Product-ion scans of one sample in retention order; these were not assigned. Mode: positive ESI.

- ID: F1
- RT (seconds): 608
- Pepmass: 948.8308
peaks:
- 599.502 | 26
- 601.518 | 78
- 602.522 | 100
- 603.525 | 98
- 626.521 | 29
- 627.525 | 34
- 648.505 | 22
- 649.515 | 63
- 651.531 | 73
- 931.768 | 99
END

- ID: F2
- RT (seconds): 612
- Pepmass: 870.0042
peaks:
- 549.472 | 32
- 575.500 | 98
- 580.558 | 49
- 597.483 | 100
- 782.552 | 86
- 852.690 | 60
END

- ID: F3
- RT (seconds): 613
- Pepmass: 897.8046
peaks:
- 551.503 | 68
- 552.506 | 100
- 575.503 | 14
- 576.507 | 23
- 577.519 | 37
- 578.521 | 63
- 598.489 | 15
- 623.502 | 31
- 624.506 | 68
- 880.745 | 45
END

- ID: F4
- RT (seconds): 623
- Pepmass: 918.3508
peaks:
- 612.885 | 21
- 613.890 | 100
- 614.897 | 20
- 918.349 | 89
END

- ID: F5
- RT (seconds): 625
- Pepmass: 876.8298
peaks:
- 575.500 | 38
- 576.504 | 82
- 577.509 | 100
- 578.519 | 78
- 579.522 | 79
- 601.516 | 30
- 602.520 | 84
- 603.523 | 99
- 605.539 | 7
- 859.763 | 38
END

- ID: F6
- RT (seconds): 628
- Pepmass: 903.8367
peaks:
- 579.525 | 19
- 601.510 | 30
- 602.518 | 43
- 603.529 | 71
- 604.535 | 100
- 605.541 | 49
- 606.545 | 45
- 629.542 | 22
- 630.545 | 24
- 886.785 | 55
END

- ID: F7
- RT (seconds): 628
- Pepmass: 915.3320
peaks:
- 593.541 | 5
- 601.517 | 8
- 610.868 | 30
- 611.875 | 30
- 612.885 | 19
- 613.885 | 5
- 615.533 | 10
- 617.547 | 10
- 897.783 | 4
- 915.332 | 100
END

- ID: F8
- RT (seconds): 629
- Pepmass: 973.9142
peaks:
- 88.113 | 39
- 89.117 | 7
- 102.128 | 100
- 103.131 | 11
END

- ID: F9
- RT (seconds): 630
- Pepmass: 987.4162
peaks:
- 88.113 | 13
- 102.128 | 12
- 103.130 | 4
- 116.146 | 6
- 603.517 | 5
- 641.553 | 3
- 642.531 | 2
- 905.748 | 44
- 929.746 | 19
- 987.419 | 100
END

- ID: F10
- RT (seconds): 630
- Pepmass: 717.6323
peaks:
- 184.071 | 8
- 369.349 | 23
- 370.353 | 66
- 371.358 | 74
- 372.360 | 32
- 395.368 | 10
- 396.368 | 11
- 397.379 | 8
- 398.391 | 13
- 717.625 | 100
END

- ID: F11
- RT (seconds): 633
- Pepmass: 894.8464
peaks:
- 88.113 | 15
- 551.487 | 2
- 575.502 | 2
- 577.508 | 4
- 578.510 | 3
- 593.534 | 1
- 601.526 | 1
- 834.764 | 1
- 859.754 | 2
- 894.842 | 100
END

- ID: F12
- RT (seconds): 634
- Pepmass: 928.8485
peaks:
- 601.514 | 46
- 605.546 | 42
- 606.551 | 98
- 607.554 | 99
- 626.522 | 34
- 627.526 | 47
- 628.535 | 39
- 629.544 | 100
- 631.562 | 42
- 911.795 | 92
END

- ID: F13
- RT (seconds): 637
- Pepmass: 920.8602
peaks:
- 88.113 | 12
- 575.503 | 5
- 577.512 | 1
- 578.527 | 2
- 603.538 | 1
- 604.536 | 1
- 623.498 | 1
- 860.768 | 1
- 881.749 | 2
- 920.858 | 100
END

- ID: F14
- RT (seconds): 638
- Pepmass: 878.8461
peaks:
- 575.502 | 14
- 576.506 | 46
- 577.513 | 78
- 578.521 | 83
- 579.526 | 100
- 580.537 | 43
- 581.540 | 46
- 603.534 | 22
- 604.537 | 78
- 605.542 | 99
END

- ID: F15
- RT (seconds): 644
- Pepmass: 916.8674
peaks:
- 589.516 | 20
- 591.530 | 12
- 601.517 | 62
- 603.532 | 50
- 615.533 | 27
- 617.547 | 100
- 619.563 | 75
- 629.549 | 24
- 643.563 | 12
- 899.801 | 22
END

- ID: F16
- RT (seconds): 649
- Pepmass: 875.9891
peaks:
- 575.501 | 39
- 576.504 | 100
- 577.527 | 49
- 578.521 | 90
- 601.518 | 30
- 602.521 | 88
- 603.543 | 4
- 604.523 | 3
- 858.765 | 14
- 858.808 | 6
END

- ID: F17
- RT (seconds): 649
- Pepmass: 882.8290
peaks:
- 552.504 | 5
- 579.527 | 10
- 580.526 | 16
- 581.536 | 13
- 582.544 | 11
- 583.547 | 5
- 607.556 | 7
- 608.562 | 17
- 609.567 | 14
- 882.828 | 100
END

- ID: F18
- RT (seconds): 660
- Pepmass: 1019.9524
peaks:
- 102.128 | 1
- 243.211 | 1
- 369.350 | 36
- 651.600 | 1
- 731.672 | 1
- 737.696 | 3
- 937.813 | 26
- 961.829 | 1
- 1002.871 | 1
- 1019.946 | 100
END

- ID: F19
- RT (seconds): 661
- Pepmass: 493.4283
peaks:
- 60.084 | 2
- 102.129 | 100
- 103.132 | 27
END

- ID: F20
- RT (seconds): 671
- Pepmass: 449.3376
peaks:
- 59.063 | 100
- 88.112 | 12
- 100.076 | 3
- 102.131 | 16
- 414.321 | 8
- 431.272 | 8
END

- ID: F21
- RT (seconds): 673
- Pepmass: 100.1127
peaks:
- 53.041 | 2
- 53.048 | 2
- 55.057 | 100
- 58.069 | 5
- 70.068 | 3
- 83.087 | 82
- 100.114 | 94
END

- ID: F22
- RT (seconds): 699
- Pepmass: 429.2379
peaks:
- 88.116 | 5
- 102.129 | 6
- 103.132 | 3
- 163.113 | 4
- 165.090 | 21
- 191.107 | 3
- 219.139 | 2
- 233.147 | 2
- 369.194 | 3
- 429.243 | 100
END

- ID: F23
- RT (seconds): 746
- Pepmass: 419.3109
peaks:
- 71.087 | 12
- 85.103 | 6
- 88.114 | 17
- 127.148 | 8
- 149.023 | 62
- 275.162 | 8
- 293.173 | 8
- 340.943 | 6
- 358.946 | 8
- 419.316 | 100
END

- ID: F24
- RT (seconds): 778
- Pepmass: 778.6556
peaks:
- 116.143 | 5
- 221.047 | 19
- 237.042 | 4
- 461.295 | 7
- 473.329 | 27
- 713.574 | 5
- 725.612 | 12
- 743.621 | 100
- 761.634 | 12
- 778.655 | 100
END

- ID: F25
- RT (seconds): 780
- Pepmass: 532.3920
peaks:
- 55.020 | 2
- 89.006 | 2
- 115.021 | 4
- 143.016 | 27
- 277.217 | 2
- 329.215 | 33
- 347.227 | 2
- 403.233 | 4
- 515.360 | 12
- 515.413 | 100
END

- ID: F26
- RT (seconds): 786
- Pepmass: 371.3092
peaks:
- 59.063 | 34
- 88.113 | 52
- 102.129 | 29
- 111.044 | 15
- 129.054 | 36
- 259.188 | 18
- 268.263 | 14
- 284.159 | 15
- 311.125 | 16
- 371.315 | 100
END

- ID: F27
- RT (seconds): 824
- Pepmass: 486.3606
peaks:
- 59.064 | 2
- 88.113 | 37
- 102.126 | 3
- 269.100 | 3
- 343.133 | 3
- 381.996 | 2
- 399.257 | 4
- 401.084 | 2
- 426.070 | 2
- 486.354 | 100
END

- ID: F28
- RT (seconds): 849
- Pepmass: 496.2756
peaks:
- 88.113 | 3
- 102.129 | 2
- 184.074 | 9
- 301.137 | 2
- 302.147 | 3
- 413.270 | 10
- 414.269 | 100
- 435.930 | 3
- 478.324 | 6
- 496.271 | 23
END

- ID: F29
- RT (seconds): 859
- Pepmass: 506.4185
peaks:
- 88.113 | 31
- 102.129 | 8
- 116.144 | 100
- 506.420 | 65
END

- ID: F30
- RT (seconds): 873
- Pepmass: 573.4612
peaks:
- 59.063 | 14
- 88.116 | 2
- 381.183 | 2
- 415.269 | 4
- 453.182 | 3
- 513.177 | 2
- 513.234 | 5
- 538.486 | 6
- 556.417 | 2
- 573.466 | 100
END

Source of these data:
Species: Rattus norvegicus
Method: RP LC-QTOF
Time: 126 week of age
Material: plasma
Sex: Male
Strain: low capacity runner (LCR)
Treatment: untrained control
Project: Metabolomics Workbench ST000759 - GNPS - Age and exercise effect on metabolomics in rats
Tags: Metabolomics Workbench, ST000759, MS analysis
